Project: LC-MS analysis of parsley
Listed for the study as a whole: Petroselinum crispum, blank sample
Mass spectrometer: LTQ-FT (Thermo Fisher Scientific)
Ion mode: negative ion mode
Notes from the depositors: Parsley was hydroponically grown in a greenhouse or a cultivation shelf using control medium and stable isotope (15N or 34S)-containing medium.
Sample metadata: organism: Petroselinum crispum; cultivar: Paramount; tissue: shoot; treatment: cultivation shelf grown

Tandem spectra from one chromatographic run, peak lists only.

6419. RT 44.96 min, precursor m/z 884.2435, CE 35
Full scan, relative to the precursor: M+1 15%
MAIN PEAKS: 496.399 585.405 647.259 721.134 722.322 822.413 839.497 840.529 865.396 866.082 | OTHER PEAKS: 413.472 559.121 563.375 564.655 666.520 704.115 744.996 761.971 796.395 852.029

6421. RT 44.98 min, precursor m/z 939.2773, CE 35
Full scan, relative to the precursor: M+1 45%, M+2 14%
MAIN PEAKS: 361.287 385.183 553.361 603.552 764.450 881.303 897.520 923.592 | OTHER PEAKS: 443.204 449.224 470.468 536.581 537.635 564.992 581.646 631.168 665.554 683.459 693.173 716.863 744.299 765.502 806.360 839.521 867.376 893.388 895.368 896.289 903.432

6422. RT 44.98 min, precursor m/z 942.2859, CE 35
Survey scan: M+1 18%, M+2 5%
MAIN PEAKS: 476.066 529.881 750.498 765.390 822.602 898.626 924.675 | OTHER PEAKS: 710.081 851.517 866.140

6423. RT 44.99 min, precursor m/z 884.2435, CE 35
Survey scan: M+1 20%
MAIN PEAKS: 693.427 720.413 754.042 840.436 865.358 | OTHER PEAKS: 349.314 413.286 416.152 431.374 452.760 558.494 577.668 601.351 633.230 708.214 722.588 776.516 793.511 811.426 821.919 836.662 866.814

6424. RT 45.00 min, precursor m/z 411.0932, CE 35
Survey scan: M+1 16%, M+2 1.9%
MAIN PEAKS: 368.128 | OTHER PEAKS: 257.066

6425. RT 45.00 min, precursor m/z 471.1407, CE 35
MAIN PEAKS: 325.150 326.146 327.114 | OTHER PEAKS: 163.080 367.159 368.161 369.229 408.218

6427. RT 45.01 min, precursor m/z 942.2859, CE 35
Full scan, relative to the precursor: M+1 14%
MAIN PEAKS: 530.828 597.638 611.650 612.345 878.317 891.399 898.534 924.619 | OTHER PEAKS: 691.349

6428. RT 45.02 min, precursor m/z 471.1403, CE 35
MAIN PEAKS: 325.181 326.165 327.206 | OTHER PEAKS: 163.070 164.041 306.113 367.157 368.154 369.181 408.238 409.274

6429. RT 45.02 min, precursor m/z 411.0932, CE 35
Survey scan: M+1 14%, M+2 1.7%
MAIN PEAKS: 368.264 | OTHER PEAKS: 161.051 261.219 366.236 367.121 385.064

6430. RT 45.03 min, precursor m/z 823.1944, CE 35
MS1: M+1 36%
MAIN PEAKS: 563.281 663.646 781.419 807.015 | OTHER PEAKS: 546.260

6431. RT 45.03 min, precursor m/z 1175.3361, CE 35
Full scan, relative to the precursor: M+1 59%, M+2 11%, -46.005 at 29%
MAIN PEAKS: 489.387 811.380 941.458 1114.478 1131.847 1139.638 1143.376 1157.146

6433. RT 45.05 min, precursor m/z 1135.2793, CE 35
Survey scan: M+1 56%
MAIN PEAKS: 817.565 957.834 958.613 | OTHER PEAKS: 510.961 766.368 822.705 940.296 959.546 1105.624 1117.500
